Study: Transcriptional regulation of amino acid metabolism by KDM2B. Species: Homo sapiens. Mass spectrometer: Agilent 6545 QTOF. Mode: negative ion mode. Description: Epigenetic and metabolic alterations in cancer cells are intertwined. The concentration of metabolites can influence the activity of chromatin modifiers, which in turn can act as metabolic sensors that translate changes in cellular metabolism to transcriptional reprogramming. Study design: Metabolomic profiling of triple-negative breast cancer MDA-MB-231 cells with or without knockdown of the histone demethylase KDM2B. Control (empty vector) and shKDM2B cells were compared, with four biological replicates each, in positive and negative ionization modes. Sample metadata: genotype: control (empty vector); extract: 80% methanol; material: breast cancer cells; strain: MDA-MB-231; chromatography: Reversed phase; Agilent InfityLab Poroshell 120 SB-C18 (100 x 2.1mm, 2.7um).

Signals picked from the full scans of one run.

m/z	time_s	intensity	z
377.2573	898	4.9e4	-
617.0042	898	4.7e4	-
239.0670	899	5.9e4	-
627.0495	899	4.6e4	-
459.0089	899	4.5e4	-
649.0319	899	4.3e4	-
385.0110	899	4.0e4	-
351.0089	900	5.4e4	-
531.0077	900	6.1e4	-
617.0259	900	5.1e4	-
341.1790	901	1.1e5	1
501.0370	901	6.5e4	-
535.0207	901	5.8e4	-
479.0147	901	5.2e4	-
434.9895	901	4.9e4	-
627.0261	901	3.9e4	-
296.6170	901	6.4e4	-
545.0236	901	5.7e4	-
353.1800	901	5.1e4	-
476.9983	901	4.7e4	-
286.9968	901	4.6e4	-
419.0320	902	4.9e4	-
659.0138	902	4.3e4	-
467.0146	903	5.8e4	-
315.1818	903	5.3e4	-
466.9959	903	5.2e4	-
129.0198	903	5.0e4	-
173.0269	904	1.6e5	-
287.2232	904	8.5e4	1
241.1809	904	6.1e4	-
435.0077	904	4.8e4	-
603.0482	904	4.2e4	-
447.0273	904	4.1e4	-
649.0113	904	3.7e4	-
561.0177	904	6.5e4	-
184.9831	904	5.0e4	-
595.0417	904	4.9e4	-
311.1322	905	1.2e5	1
257.0057	906	4.4e4	-
719.0127	907	4.7e4	-
793.0310	907	3.9e4	-
286.9969	907	3.9e4	-
345.1690	907	8.0e4	1
335.0727	907	6.0e4	-
489.0169	907	5.0e4	-
739.0604	907	4.0e4	-
458.9897	907	3.7e4	-
285.2070	908	1.3e5	1
483.1087	908	9.7e4	1
103.0231	908	8.3e4	-
351.1849	908	5.7e4	-
503.0144	908	5.0e4	-
418.9956	908	4.0e4	-
215.1648	908	2.9e5	1
615.0480	908	6.6e4	-
571.0220	908	4.6e4	-
729.0556	909	3.9e4	-
649.0105	909	3.8e4	-
343.2129	909	2.6e5	1
631.0215	909	6.2e4	-
243.1963	910	1.5e5	1
565.0119	910	6.8e4	-
466.9954	910	6.0e4	-
545.0057	910	5.8e4	-
278.0515	910	4.7e4	-
589.0114	910	4.5e4	-
403.0213	910	3.9e4	-
284.2233	910	3.8e4	-
233.1546	911	3.7e5	1
498.2906	911	1.4e5	1
547.0021	911	6.0e4	-
533.0049	911	6.0e4	-
563.0131	911	4.9e4	-
502.9955	911	4.7e4	-
419.0321	911	4.5e4	-
269.1309	912	2.6e5	1
461.0795	912	2.5e5	1
447.0854	912	2.2e5	1
539.1130	912	1.0e5	1
638.1602	912	6.4e4	-
538.1175	912	5.7e4	-
553.1299	912	5.6e4	-
381.1079	912	5.3e4	-
851.2115	912	4.6e4	-
374.9894	912	3.8e4	-
493.0910	913	1.9e5	1
525.0314	913	5.7e4	1
228.9897	913	4.1e4	-
647.0552	914	6.1e4	-
540.9918	914	6.0e4	-
585.0181	914	5.2e4	-
577.0123	914	4.7e4	-
603.0070	914	4.3e4	-
625.0093	914	4.2e4	-
331.2488	914	3.7e4	-
647.0132	914	5.2e4	-
729.0196	914	4.3e4	-
146.0111	914	3.7e4	-
364.0680	915	4.3e4	-
559.0215	915	4.1e4	-
